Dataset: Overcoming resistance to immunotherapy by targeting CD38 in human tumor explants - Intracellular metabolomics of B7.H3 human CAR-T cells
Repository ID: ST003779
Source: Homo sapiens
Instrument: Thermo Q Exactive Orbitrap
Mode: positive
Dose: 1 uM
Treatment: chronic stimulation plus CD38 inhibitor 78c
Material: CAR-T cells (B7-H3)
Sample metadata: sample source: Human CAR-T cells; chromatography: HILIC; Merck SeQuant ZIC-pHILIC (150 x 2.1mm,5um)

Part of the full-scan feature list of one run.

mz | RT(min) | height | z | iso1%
360.181 | 1.81 | 8.7e5 | - | -
487.281 | 1.81 | 8.0e5 | - | -
194.104 | 1.81 | 7.7e5 | - | -
295.226 | 1.81 | 3.0e5 | - | -
448.329 | 1.81 | 2.8e5 | - | -
446.254 | 1.81 | 2.5e5 | - | -
461.273 | 1.83 | 6.6e5 | - | -
440.212 | 1.83 | 4.5e5 | - | -
299.149 | 1.83 | 4.3e5 | - | -
288.290 | 1.83 | 4.0e5 | - | -
271.227 | 1.83 | 3.6e5 | - | -
299.222 | 1.83 | 3.5e5 | - | -
596.365 | 1.83 | 3.5e5 | - | -
277.200 | 1.83 | 2.6e5 | - | -
169.122 | 1.83 | 2.4e5 | - | -
105.034 | 1.85 | 1.7e6 | - | -
316.212 | 1.85 | 1.7e6 | 1 | 17
537.216 | 1.85 | 1.1e6 | - | -
235.165 | 1.85 | 7.5e5 | - | -
276.196 | 1.85 | 7.2e5 | - | -
147.040 | 1.85 | 7.0e5 | - | -
522.357 | 1.85 | 6.3e5 | - | -
280.137 | 1.85 | 5.6e5 | - | -
171.138 | 1.85 | 4.9e5 | - | -
496.340 | 1.85 | 4.7e5 | - | -
317.128 | 1.85 | 4.6e5 | - | -
290.171 | 1.85 | 4.5e5 | - | -
149.055 | 1.85 | 4.0e5 | - | -
396.201 | 1.85 | 3.8e5 | - | -
345.275 | 1.85 | 3.7e5 | - | -
519.279 | 1.85 | 3.5e5 | - | -
238.180 | 1.85 | 3.3e5 | - | -
544.340 | 1.85 | 3.1e5 | - | -
370.355 | 1.85 | 3.1e5 | - | -
384.296 | 1.85 | 2.9e5 | - | -
353.079 | 1.85 | 2.7e5 | - | -
285.206 | 1.85 | 2.7e5 | - | -
376.175 | 1.85 | 2.6e5 | - | -
279.180 | 1.85 | 2.5e5 | - | -
312.238 | 1.87 | 8.4e5 | - | -
240.121 | 1.87 | 5.9e5 | - | -
235.154 | 1.87 | 4.2e5 | - | -
225.149 | 1.87 | 4.1e5 | - | -
149.054 | 1.87 | 3.9e5 | - | -
211.169 | 1.87 | 3.0e5 | - | -
267.195 | 1.87 | 2.8e5 | - | -
191.164 | 1.89 | 3.9e5 | - | -
101.060 | 1.89 | 3.8e5 | - | -
364.150 | 1.89 | 3.2e5 | - | -
229.199 | 1.89 | 3.2e5 | - | -
268.212 | 1.91 | 1.5e6 | - | -
239.128 | 1.91 | 1.1e6 | - | -
369.352 | 1.91 | 9.0e5 | - | -
269.138 | 1.91 | 4.4e5 | - | -
261.110 | 1.91 | 3.0e5 | - | -
185.118 | 1.91 | 2.4e5 | - | -
192.138 | 1.92 | 1.8e6 | - | -
390.071 | 1.92 | 1.5e6 | 1 | 17
296.131 | 1.92 | 1.2e6 | 1 | 24
224.186 | 1.92 | 1.2e6 | - | -
309.227 | 1.92 | 6.6e5 | - | -
295.211 | 1.92 | 4.3e5 | - | -
255.159 | 1.92 | 3.7e5 | - | -
224.056 | 1.92 | 3.6e5 | - | -
267.159 | 1.92 | 3.5e5 | - | -
188.128 | 1.92 | 3.3e5 | - | -
367.132 | 1.92 | 3.3e5 | - | -
242.175 | 1.92 | 3.1e5 | - | -
115.075 | 1.92 | 2.6e5 | - | -
121.101 | 1.92 | 2.4e5 | - | -
171.102 | 1.92 | 2.4e5 | - | -
103.087 | 1.94 | 1.7e6 | - | -
113.060 | 1.94 | 1.1e6 | - | -
217.107 | 1.94 | 8.2e5 | - | -
238.092 | 1.94 | 3.8e5 | - | -
387.130 | 1.94 | 3.0e5 | - | -
180.066 | 1.96 | 2.4e6 | - | -
273.167 | 1.96 | 5.2e5 | - | -
153.091 | 1.96 | 2.7e5 | - | -
151.098 | 1.98 | 2.3e6 | - | -
136.087 | 1.98 | 2.0e6 | - | -
154.098 | 1.98 | 1.9e6 | - | -
179.093 | 1.98 | 1.5e6 | - | -
152.082 | 1.98 | 1.5e6 | - | -
163.098 | 1.98 | 1.5e6 | - | -
193.109 | 1.98 | 1.3e6 | - | -
149.082 | 1.98 | 1.3e6 | - | -
138.103 | 1.98 | 1.2e6 | - | -
113.071 | 1.98 | 1.1e6 | - | -
165.114 | 1.98 | 9.9e5 | - | -
228.124 | 1.98 | 4.3e5 | - | -
214.180 | 1.98 | 3.8e5 | - | -
123.081 | 1.98 | 3.1e5 | - | -
210.149 | 2.00 | 2.3e6 | 1 | 12
225.196 | 2.00 | 2.1e6 | 1 | 15
233.078 | 2.00 | 1.7e6 | - | -
373.062 | 2.00 | 1.3e6 | - | -
163.133 | 2.00 | 1.2e6 | - | -
220.133 | 2.00 | 1.0e6 | - | -
249.160 | 2.00 | 8.5e5 | - | -
202.119 | 2.00 | 6.6e5 | - | -
117.055 | 2.00 | 5.5e5 | - | -
256.127 | 2.00 | 4.0e5 | - | -
324.165 | 2.00 | 4.0e5 | - | -
314.217 | 2.00 | 3.1e5 | - | -
164.107 | 2.00 | 3.0e5 | - | -
284.170 | 2.00 | 3.0e5 | - | -
253.143 | 2.00 | 2.7e5 | - | -
283.154 | 2.00 | 2.4e5 | - | -
290.269 | 2.00 | 2.4e5 | - | -
223.154 | 2.02 | 2.4e6 | - | -
371.327 | 2.02 | 1.5e6 | 1 | 26
114.037 | 2.02 | 1.3e6 | - | -
438.170 | 2.02 | 1.3e6 | 1 | 19
352.132 | 2.02 | 1.0e6 | - | -
380.164 | 2.02 | 7.7e5 | - | -
209.092 | 2.02 | 6.0e5 | - | -
476.307 | 2.02 | 5.8e5 | - | -
239.175 | 2.02 | 5.3e5 | - | -
216.196 | 2.02 | 5.1e5 | - | -
336.156 | 2.02 | 4.1e5 | - | -
211.133 | 2.02 | 3.4e5 | - | -
301.285 | 2.02 | 3.3e5 | - | -
177.128 | 2.02 | 2.8e5 | - | -
200.165 | 2.02 | 2.7e5 | - | -
272.258 | 2.02 | 2.5e5 | - | -
123.117 | 2.02 | 2.5e5 | - | -
103.075 | 2.02 | 2.4e5 | - | -
298.186 | 2.02 | 2.4e5 | - | -
220.108 | 2.04 | 2.2e6 | - | -
240.232 | 2.04 | 1.3e6 | - | -
360.061 | 2.04 | 7.3e5 | - | -
237.170 | 2.04 | 5.8e5 | - | -
315.145 | 2.04 | 5.4e5 | - | -
240.181 | 2.04 | 4.6e5 | - | -
307.111 | 2.04 | 4.4e5 | - | -
331.140 | 2.04 | 4.4e5 | - | -
270.191 | 2.04 | 3.4e5 | - | -
520.333 | 2.04 | 3.2e5 | - | -
139.098 | 2.06 | 2.5e6 | - | -
127.087 | 2.06 | 2.2e6 | - | -
138.066 | 2.06 | 2.2e6 | - | -
144.113 | 2.06 | 2.1e6 | - | -
99.055 | 2.06 | 2.1e6 | - | -
125.082 | 2.06 | 2.1e6 | - | -
149.082 | 2.06 | 2.1e6 | - | -
114.066 | 2.06 | 1.8e6 | - | -
165.114 | 2.06 | 1.8e6 | - | -
87.055 | 2.06 | 1.6e6 | - | -
150.103 | 2.06 | 1.6e6 | - | -
195.124 | 2.06 | 1.5e6 | - | -
175.098 | 2.06 | 1.5e6 | - | -
230.248 | 2.06 | 1.4e6 | - | -
164.093 | 2.06 | 1.3e6 | - | -
153.077 | 2.06 | 1.3e6 | - | -
95.060 | 2.06 | 1.3e6 | - | -
86.060 | 2.06 | 1.2e6 | - | -
123.067 | 2.06 | 1.2e6 | - | -
191.093 | 2.06 | 1.2e6 | - | -
117.102 | 2.06 | 1.1e6 | - | -
223.119 | 2.06 | 1.1e6 | - | -
168.077 | 2.06 | 1.1e6 | - | -
202.109 | 2.06 | 1.0e6 | - | -
204.124 | 2.06 | 1.0e6 | - | -
141.102 | 2.06 | 9.3e5 | - | -
432.280 | 2.06 | 8.8e5 | - | -
183.102 | 2.06 | 8.6e5 | - | -
161.082 | 2.06 | 7.9e5 | - | -
159.113 | 2.06 | 7.6e5 | - | -
280.129 | 2.06 | 7.4e5 | - | -
180.088 | 2.06 | 6.8e5 | - | -
115.050 | 2.06 | 4.9e5 | - | -
171.149 | 2.06 | 4.6e5 | - | -
230.140 | 2.06 | 4.5e5 | - | -
232.129 | 2.06 | 4.3e5 | - | -
243.145 | 2.06 | 3.7e5 | - | -
263.113 | 2.06 | 3.7e5 | - | -
253.165 | 2.06 | 3.4e5 | - | -
221.165 | 2.06 | 3.2e5 | - | -
254.160 | 2.06 | 3.1e5 | - | -
179.128 | 2.08 | 2.2e6 | - | -
252.098 | 2.08 | 1.9e6 | 1 | 12
198.186 | 2.08 | 5.4e5 | - | -
269.186 | 2.08 | 5.0e5 | - | -
196.155 | 2.08 | 4.6e5 | - | -
211.072 | 2.08 | 4.1e5 | - | -
313.130 | 2.08 | 3.5e5 | - | -
259.119 | 2.08 | 2.7e5 | - | -
208.170 | 2.08 | 2.6e5 | - | -
209.139 | 2.10 | 2.0e6 | - | -
388.254 | 2.10 | 1.4e6 | 1 | 20
266.173 | 2.10 | 9.0e5 | - | -
158.118 | 2.10 | 7.9e5 | - | -
117.091 | 2.10 | 5.2e5 | - | -
210.170 | 2.10 | 4.3e5 | - | -
247.246 | 2.10 | 3.4e5 | - | -
229.157 | 2.10 | 3.2e5 | - | -
229.109 | 2.10 | 3.0e5 | - | -
180.175 | 2.10 | 2.9e5 | - | -
285.135 | 2.10 | 2.6e5 | - | -
